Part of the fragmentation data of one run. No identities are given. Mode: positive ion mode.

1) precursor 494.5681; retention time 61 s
158.9599 3
194.1118 1
220.9437 2
226.9521 10
242.2856 4
270.3176 2
288.9204 2
294.9399 2
362.9345 2
424.9066 1
430.9238 1
437.2300 2
492.2868 2
494.5658 100

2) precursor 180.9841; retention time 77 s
97.9663 12
101.0022 100
102.0098 9
102.9958 18
105.9804 15
113.9886 9
114.9873 11
134.9564 11
139.9659 14
140.0107 25
141.9555 12
143.9882 14
144.9863 86
162.9722 16

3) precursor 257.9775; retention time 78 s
118.9217 12
132.9394 13
134.9547 59
150.9214 9
152.9650 19
154.0352 8
178.9455 100
179.9613 21
180.0611 9
180.9837 13
186.9767 8
189.1630 9
196.9535 11
197.9600 10

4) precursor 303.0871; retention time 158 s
100.0742 9
133.0621 8
176.0825 9
183.1077 10
220.0885 11
223.9409 8
224.0659 8
224.0957 8
225.1576 9
230.0912 10
245.0070 10
252.2374 10
301.0716 15
303.0865 100

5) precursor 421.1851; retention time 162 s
147.0827 8
160.0105 6
179.0662 7
205.0849 11
211.0737 6
219.0634 9
223.0987 7
317.1368 14
375.1423 21
377.0995 7
403.1727 9
405.1838 7
419.1689 23
421.1790 100

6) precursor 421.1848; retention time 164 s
137.0589 12
139.0360 9
165.0601 9
259.0927 11
265.8473 8
303.1184 9
317.1338 18
375.1381 30
376.1335 9
403.1731 20
405.1863 13
418.2566 9
419.1645 46
421.1821 100

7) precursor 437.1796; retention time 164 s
109.0203 10
195.1469 11
207.0249 10
217.0813 12
233.0746 11
271.0911 10
285.1132 19
333.1332 11
335.1460 20
379.1276 11
391.1360 13
419.1614 17
435.1583 11
437.1765 100

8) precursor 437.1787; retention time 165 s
139.0371 12
153.0500 12
277.1024 18
289.1072 13
361.1206 15
364.1417 13
389.1212 12
391.1352 25
393.1484 15
418.1510 14
421.1831 15
435.1610 49
435.2288 14
437.1763 100

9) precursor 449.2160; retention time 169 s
125.0944 14
139.0725 13
169.0135 13
193.0479 13
235.0922 13
252.1078 13
265.1025 26
265.1500 18
285.1535 13
300.1609 19
335.1050 13
361.1623 17
447.1989 26
449.2125 100

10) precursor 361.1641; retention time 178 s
119.0825 62
137.0625 49
141.0680 100
177.0877 50
203.1055 52
217.0833 46
227.1063 69
249.0802 47
291.1910 89
309.2023 46
327.1573 86
345.1671 86
359.1465 61
359.1769 65

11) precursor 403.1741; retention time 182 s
133.0614 9
175.0360 15
205.0836 21
221.0784 12
262.0789 12
299.1247 48
301.1420 14
357.1302 73
358.1336 21
359.1469 15
383.2032 12
385.1591 15
389.1933 15
403.1718 100

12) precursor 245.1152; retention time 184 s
104.8549 10
130.0172 11
135.0394 11
146.0325 9
148.9888 21
175.0753 10
189.0592 11
191.0808 10
206.0727 10
211.0452 10
235.1122 11
236.0683 9
241.0669 12
245.1116 100

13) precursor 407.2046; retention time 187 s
135.0809 13
195.1153 13
213.0940 13
217.0819 13
247.1301 13
285.1569 15
301.1473 16
303.1596 16
359.1516 15
387.1767 13
389.1916 15
391.2074 14
405.1884 39
407.2025 100

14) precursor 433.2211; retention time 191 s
173.0978 5
181.0454 5
219.0965 8
236.0988 5
261.1075 7
299.1270 8
301.1327 6
371.2115 9
385.1648 17
387.1756 12
415.1978 8
417.1464 5
431.2019 44
433.2173 100

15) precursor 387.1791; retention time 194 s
135.0788 15
136.9732 16
139.1089 18
149.0933 15
243.0890 15
297.0745 14
300.1269 14
303.1225 16
335.2199 14
343.1501 17
373.1933 14
380.1907 14
385.1620 29
387.1779 100

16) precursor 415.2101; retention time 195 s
137.0568 10
180.0266 8
181.0846 8
203.1233 8
233.1115 11
238.0910 7
251.1074 7
261.0794 9
285.1411 8
331.1859 11
339.0954 10
366.6873 7
413.1921 14
415.2099 100

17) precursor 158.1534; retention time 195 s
94.0069 6
98.9882 5
102.0891 21
103.0085 5
106.9981 6
112.0166 14
113.0576 7
116.0613 6
119.0456 5
121.0190 6
127.9661 7
131.0792 5
136.9986 5
158.1525 100

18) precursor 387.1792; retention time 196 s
123.1146 13
133.0646 15
136.9744 14
151.1107 16
243.1325 17
251.0917 17
297.0651 14
308.9732 15
327.2000 14
343.1521 20
372.1797 17
385.1600 21
385.2022 15
387.1759 100

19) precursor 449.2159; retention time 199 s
175.0410 14
215.0686 14
219.0941 21
245.1141 21
275.1238 19
291.1170 15
317.1365 38
363.1410 14
373.1970 23
403.1722 40
415.2081 15
431.2021 15
447.1928 48
449.2135 100

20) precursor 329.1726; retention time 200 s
111.0392 61
137.0614 59
156.0948 70
187.0693 59
201.0888 63
211.1260 65
225.0862 70
229.0902 76
256.1502 62
267.1764 62
271.1011 63
273.1894 67
327.1955 81
329.1715 100

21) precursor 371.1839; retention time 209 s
119.0838 12
159.0755 15
191.0661 29
227.1076 13
246.1248 18
267.1344 49
268.1386 12
275.1652 13
275.2008 12
287.1277 28
317.2050 14
329.2109 12
353.1697 25
371.1819 100

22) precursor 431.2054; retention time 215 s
233.1144 22
249.1165 12
291.1144 14
299.1233 64
300.1235 19
301.1385 16
302.1387 11
331.1493 12
385.1604 100
386.1660 16
387.1699 17
413.1985 12
414.2000 11
431.2060 78

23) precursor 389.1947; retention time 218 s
151.0358 36
191.0665 39
205.0828 23
217.0824 52
245.1136 27
285.1070 23
285.1471 61
303.1182 95
343.1501 25
345.1666 28
355.1878 25
373.1986 31
387.2123 61
389.1924 100

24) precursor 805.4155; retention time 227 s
217.0785 4
389.1407 4
389.1916 10
390.1910 5
391.2082 10
392.2085 5
437.1916 100
438.1949 29
453.1632 7

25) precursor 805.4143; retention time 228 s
217.0818 4
373.1996 5
389.1869 17
390.1846 4
391.2058 17
393.2172 5
405.2403 5
405.6772 4
413.1920 7
437.1909 100
438.1945 27
441.2109 5
453.1676 5
453.2222 4

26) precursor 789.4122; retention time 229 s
111.0433 4
291.1163 6
365.1371 5
373.1972 7
376.2121 4
377.1947 4
391.2033 10
392.2119 5
437.1914 100
437.2427 10
438.1943 30
439.1951 10
453.1741 10
478.6542 5

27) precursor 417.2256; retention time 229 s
119.0836 72
120.0891 14
135.0789 14
219.0959 18
245.1142 15
285.1448 17
291.1218 19
321.2070 12
355.2230 15
371.1833 21
373.1877 25
400.2097 16
415.2052 44
417.2233 100

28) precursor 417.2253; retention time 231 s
119.0855 13
207.1008 12
211.0598 13
219.0982 11
259.1296 11
279.1134 11
333.1675 21
355.2199 11
369.1664 10
371.1785 23
373.1957 16
399.2133 11
415.2081 39
417.2220 100

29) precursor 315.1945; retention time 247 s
101.0018 19
122.0173 9
145.0974 10
171.1499 9
181.9866 8
213.1233 8
229.1694 8
235.1286 100
236.1312 29
243.1747 8
253.1394 10
299.2035 16
313.2074 14
315.1934 15

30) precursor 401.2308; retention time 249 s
103.0934 10
169.1225 16
203.1007 11
239.0378 11
246.9459 9
285.2213 10
341.2038 13
357.1647 10
357.2007 12
367.2555 9
383.1693 11
399.2151 69
399.3018 13
401.2298 100

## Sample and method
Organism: Cyanobacteria
Mass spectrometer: maXis
Preparation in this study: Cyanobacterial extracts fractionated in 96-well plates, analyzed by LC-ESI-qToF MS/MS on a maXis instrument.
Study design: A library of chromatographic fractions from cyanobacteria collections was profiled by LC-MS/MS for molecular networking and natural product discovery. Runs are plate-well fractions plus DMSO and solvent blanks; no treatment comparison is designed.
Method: LC-ESI-qToF MS/MS, maXis
Study: Cyanobacteria
